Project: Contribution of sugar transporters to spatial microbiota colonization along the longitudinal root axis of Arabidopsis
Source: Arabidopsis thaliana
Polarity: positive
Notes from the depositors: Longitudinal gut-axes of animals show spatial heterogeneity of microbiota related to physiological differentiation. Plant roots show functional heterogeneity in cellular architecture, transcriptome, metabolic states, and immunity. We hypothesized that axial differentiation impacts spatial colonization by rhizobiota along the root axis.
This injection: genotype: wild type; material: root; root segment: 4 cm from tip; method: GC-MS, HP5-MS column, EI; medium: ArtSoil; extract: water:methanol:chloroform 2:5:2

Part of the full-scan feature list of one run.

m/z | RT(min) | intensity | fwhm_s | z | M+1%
312.245 | 15.51 | 2.6e3 | 2 | - | -
216.147 | 15.51 | 2.5e3 | 1 | - | -
204.098 | 15.52 | 7.5e3 | 2 | - | -
243.119 | 15.52 | 5.5e3 | 1 | - | -
217.104 | 15.52 | 2.1e4 | 2 | 1 | 24
169.067 | 15.52 | 7.9e3 | 2 | 1 | 16
271.116 | 15.52 | 5.5e3 | 2 | 1 | 32
191.090 | 15.52 | 3.6e3 | 3 | - | -
127.027 | 15.53 | 2.6e3 | 3 | - | -
66.021 | 15.53 | 4.6e3 | 1 | - | -
282.187 | 15.57 | 3.6e3 | 2 | - | -
333.136 | 15.58 | 1.3e4 | 2 | 1 | 28
319.156 | 15.58 | 7.0e3 | 2 | - | -
292.133 | 15.58 | 1.0e4 | 2 | 1 | 29
305.140 | 15.58 | 9.1e3 | 2 | 1 | 32
205.105 | 15.58 | 3.8e3 | 2 | - | -
131.038 | 15.58 | 5.1e3 | 5 | - | -
234.034 | 15.61 | 3.1e3 | 2 | - | -
204.098 | 15.61 | 2.7e3 | 4 | - | -
146.062 | 15.64 | 5.0e3 | 2 | - | -
143.038 | 15.66 | 5.9e3 | 2 | - | -
144.045 | 15.67 | 4.2e3 | 2 | - | -
232.080 | 15.67 | 3.4e3 | 2 | - | -
366.116 | 15.67 | 3.4e3 | 2 | 1 | 27
305.130 | 15.67 | 3.0e3 | 1 | - | -
89.040 | 15.67 | 2.9e3 | 3 | - | -
116.049 | 15.67 | 2.7e3 | 2 | - | -
127.025 | 15.74 | 2.9e3 | 18 | - | -
333.136 | 15.80 | 1.3e4 | 2 | 1 | 29
292.133 | 15.80 | 5.5e3 | 2 | 1 | 32
122.096 | 15.82 | 5.2e3 | 2 | - | -
69.069 | 15.82 | 3.8e3 | 6 | - | -
136.111 | 15.82 | 3.6e3 | 3 | - | -
67.054 | 15.82 | 2.8e3 | 6 | - | -
173.059 | 15.82 | 2.4e3 | 2 | - | -
189.085 | 15.83 | 1.2e4 | 3 | - | -
100.022 | 15.83 | 6.1e3 | 3 | - | -
218.109 | 15.83 | 5.2e3 | 5 | - | -
359.137 | 15.83 | 5.1e3 | 2 | 1 | 35
374.159 | 15.83 | 4.0e3 | 2 | 1 | 31
100.025 | 15.83 | 5.2e3 | 5 | - | -
131.036 | 15.84 | 6.0e3 | 16 | - | -
187.070 | 15.86 | 3.0e3 | 3 | - | -
200.061 | 15.86 | 2.8e3 | 2 | - | -
145.050 | 15.86 | 2.7e3 | 2 | - | -
130.064 | 15.87 | 1.6e4 | 2 | - | -
202.068 | 15.87 | 1.3e4 | 2 | 1 | 24
131.060 | 15.87 | 1.2e4 | 1 | - | -
257.108 | 15.87 | 1.0e4 | 2 | - | -
213.083 | 15.87 | 7.6e3 | 2 | 1 | 24
232.114 | 15.87 | 7.1e3 | 2 | - | -
170.046 | 15.87 | 6.1e3 | 2 | - | -
128.050 | 15.87 | 5.9e3 | 2 | - | -
115.049 | 15.87 | 5.7e3 | 2 | - | -
185.068 | 15.87 | 5.1e3 | 2 | - | -
78.029 | 15.87 | 4.9e3 | 2 | - | -
188.085 | 15.87 | 4.5e3 | 2 | - | -
101.039 | 15.87 | 3.9e3 | 2 | - | -
127.036 | 15.87 | 3.9e3 | 1 | - | -
261.117 | 15.87 | 3.4e3 | 2 | - | -
184.054 | 15.87 | 3.1e3 | 3 | - | -
241.080 | 15.87 | 3.0e3 | 2 | - | -
144.046 | 15.87 | 2.8e3 | 2 | - | -
215.090 | 15.87 | 2.7e3 | 3 | - | -
233.116 | 15.87 | 2.5e3 | 1 | - | -
158.059 | 15.87 | 1.1e4 | 2 | - | -
186.071 | 15.87 | 9.9e3 | 2 | - | -
102.045 | 15.87 | 8.1e3 | 2 | - | -
171.056 | 15.87 | 7.5e3 | 2 | - | -
132.057 | 15.87 | 7.4e3 | 2 | - | -
89.039 | 15.87 | 6.4e3 | 2 | - | -
84.027 | 15.87 | 6.1e3 | 2 | - | -
142.056 | 15.87 | 5.4e3 | 2 | - | -
116.050 | 15.87 | 5.3e3 | 2 | - | -
216.085 | 15.87 | 4.0e3 | 2 | - | -
156.032 | 15.87 | 3.2e3 | 2 | - | -
230.102 | 15.87 | 2.7e3 | 2 | - | -
157.059 | 15.87 | 2.4e3 | 2 | - | -
114.035 | 15.87 | 2.8e3 | 2 | - | -
63.022 | 15.87 | 2.6e3 | 3 | - | -
383.151 | 15.89 | 4.6e3 | 2 | 1 | 38
437.200 | 15.90 | 4.4e3 | 12 | - | -
290.123 | 15.90 | 3.3e3 | 2 | - | -
133.037 | 15.90 | 2.5e3 | 2 | - | -
308.147 | 15.92 | 4.2e3 | 2 | - | -
146.062 | 15.92 | 2.6e3 | 2 | - | -
361.166 | 15.93 | 1.6e4 | 2 | 1 | 32
331.156 | 15.93 | 3.5e3 | 3 | - | -
249.081 | 15.94 | 2.9e3 | 1 | - | -
133.047 | 15.94 | 2.7e3 | 2 | - | -
323.118 | 15.94 | 3.9e3 | 1 | - | -
338.133 | 15.94 | 2.7e3 | 2 | 1 | 29
78.025 | 15.96 | 5.1e3 | 37 | - | -
322.126 | 15.96 | 6.2e3 | 4 | - | -
307.152 | 15.97 | 3.8e3 | 5 | - | -
103.056 | 15.97 | 8.7e3 | 6 | 1 | 13
262.087 | 15.97 | 3.7e3 | 2 | - | -
127.025 | 15.97 | 2.4e3 | 6 | - | -
157.067 | 15.98 | 4.0e3 | 5 | - | -
207.060 | 15.98 | 3.7e3 | 3 | - | -
306.145 | 15.98 | 2.7e3 | 4 | - | -
319.156 | 15.98 | 1.0e4 | 5 | 1 | 29
189.076 | 15.98 | 7.6e3 | 2 | 1 | 23
129.036 | 15.98 | 7.4e3 | 4 | - | -
305.142 | 15.98 | 4.5e3 | 3 | - | -
206.104 | 15.98 | 3.1e3 | 3 | - | -
205.105 | 15.98 | 1.2e4 | 4 | - | -
129.069 | 15.98 | 9.6e3 | 3 | - | -
191.091 | 15.98 | 8.7e3 | 1 | 1 | 21
117.038 | 15.98 | 7.6e3 | 9 | 1 | 14
331.155 | 15.98 | 6.5e3 | 3 | - | -
221.084 | 15.98 | 4.7e3 | 2 | - | -
305.139 | 15.98 | 4.4e3 | 4 | - | -
147.173 | 15.98 | 4.0e3 | 17 | - | -
332.158 | 15.98 | 3.3e3 | 2 | - | -
249.077 | 15.98 | 3.3e3 | 3 | - | -
244.121 | 15.98 | 3.1e3 | 2 | - | -
229.106 | 15.98 | 3.0e3 | 3 | - | -
231.093 | 15.98 | 2.7e3 | 2 | - | -
169.067 | 15.99 | 1.6e4 | 1 | 1 | 18
271.117 | 15.99 | 1.3e4 | 2 | 1 | 23
243.121 | 15.99 | 1.2e4 | 2 | - | -
133.014 | 15.99 | 4.2e3 | 7 | - | -
143.053 | 15.99 | 3.4e3 | 4 | - | -
364.163 | 15.99 | 2.5e3 | 1 | - | -
203.091 | 15.99 | 2.5e3 | 2 | - | -
127.025 | 16.04 | 2.7e3 | 9 | - | -
150.052 | 16.11 | 4.8e3 | 3 | - | -
393.174 | 16.12 | 2.2e4 | 2 | 1 | 40
131.035 | 16.12 | 1.9e4 | 3 | 1 | 17
205.098 | 16.12 | 1.4e4 | 1 | - | -
293.137 | 16.12 | 1.2e4 | 2 | 1 | 31
189.075 | 16.12 | 1.2e4 | 2 | - | -
343.155 | 16.12 | 1.2e4 | 2 | 1 | 36
419.188 | 16.12 | 1.1e4 | 2 | 1 | 39
143.052 | 16.12 | 1.1e4 | 2 | 1 | 17
177.074 | 16.12 | 6.1e3 | 2 | 1 | 21
206.096 | 16.12 | 6.0e3 | 2 | - | -
190.081 | 16.12 | 5.5e3 | 2 | - | -
230.112 | 16.12 | 5.2e3 | 2 | - | -
130.070 | 16.12 | 5.1e3 | 2 | - | -
417.173 | 16.12 | 4.9e3 | 2 | 1 | 41
215.090 | 16.12 | 4.8e3 | 2 | - | -
203.088 | 16.12 | 4.5e3 | 2 | - | -
613.299 | 16.12 | 4.1e3 | 2 | 1 | 64
345.146 | 16.12 | 3.9e3 | 2 | - | -
271.116 | 16.12 | 3.8e3 | 2 | 1 | 25
117.033 | 16.12 | 3.5e3 | 1 | - | -
309.141 | 16.12 | 3.2e3 | 2 | - | -
231.101 | 16.12 | 3.0e3 | 2 | - | -
175.059 | 16.12 | 2.7e3 | 2 | - | -
406.182 | 16.12 | 2.7e3 | 2 | - | -
129.036 | 16.12 | 1.5e4 | 1 | - | -
243.121 | 16.12 | 1.0e4 | 2 | 1 | 24
157.067 | 16.12 | 7.2e3 | 2 | 1 | 14
612.297 | 16.12 | 6.4e3 | 2 | - | -
317.140 | 16.12 | 5.1e3 | 2 | - | -
304.132 | 16.12 | 4.0e3 | 2 | - | -
81.034 | 16.12 | 3.8e3 | 2 | - | -
161.080 | 16.12 | 3.7e3 | 2 | - | -
151.041 | 16.12 | 2.9e3 | 2 | - | -
392.166 | 16.12 | 2.9e3 | 2 | - | -
127.054 | 16.12 | 2.5e3 | 2 | - | -
218.238 | 16.12 | 3.1e3 | 1 | - | -
370.123 | 16.14 | 2.7e3 | 1 | - | -
295.102 | 16.14 | 2.2e4 | 2 | 1 | 31
358.124 | 16.14 | 2.0e4 | 1 | 1 | 25
577.125 | 16.14 | 1.8e4 | 2 | - | -
534.971 | 16.14 | 1.7e4 | 2 | 1 | 53
339.038 | 16.14 | 8.9e3 | 2 | - | -
327.967 | 16.14 | 8.4e3 | 2 | - | -
279.071 | 16.14 | 7.1e3 | 2 | - | -
328.965 | 16.14 | 5.9e3 | 2 | 1 | 29
384.962 | 16.14 | 5.6e3 | 2 | 1 | 38
473.025 | 16.14 | 4.1e3 | 1 | 1 | 48
145.086 | 16.14 | 4.0e3 | 1 | - | -
225.045 | 16.14 | 3.8e3 | 2 | - | -
266.024 | 16.14 | 3.6e3 | 2 | - | -
382.975 | 16.14 | 3.5e3 | 2 | 1 | 34
549.019 | 16.14 | 2.6e3 | 2 | - | -
460.953 | 16.14 | 2.0e4 | 2 | 1 | 44
232.115 | 16.14 | 2.0e4 | 2 | 1 | 23
324.989 | 16.14 | 1.8e4 | 2 | 1 | 30
399.006 | 16.14 | 1.5e4 | 1 | 1 | 41
265.024 | 16.14 | 1.3e4 | 2 | - | -
578.126 | 16.14 | 1.2e4 | 1 | - | -
489.056 | 16.14 | 1.1e4 | 2 | 1 | 51
359.065 | 16.14 | 9.4e3 | 2 | - | -
205.054 | 16.14 | 8.5e3 | 1 | - | -
579.123 | 16.14 | 8.5e3 | 1 | 1 | 43
475.006 | 16.14 | 7.9e3 | 2 | 1 | 46
518.942 | 16.14 | 7.4e3 | 2 | 1 | 54
248.989 | 16.14 | 6.9e3 | 2 | 1 | 27
532.990 | 16.14 | 6.4e3 | 2 | 1 | 54
458.976 | 16.14 | 6.2e3 | 1 | 1 | 46
384.965 | 16.14 | 6.2e3 | 2 | 1 | 35
131.069 | 16.14 | 6.0e3 | 1 | - | -
191.023 | 16.14 | 4.5e3 | 1 | - | -
340.040 | 16.14 | 3.7e3 | 2 | - | -
117.027 | 16.14 | 3.6e3 | 2 | - | -
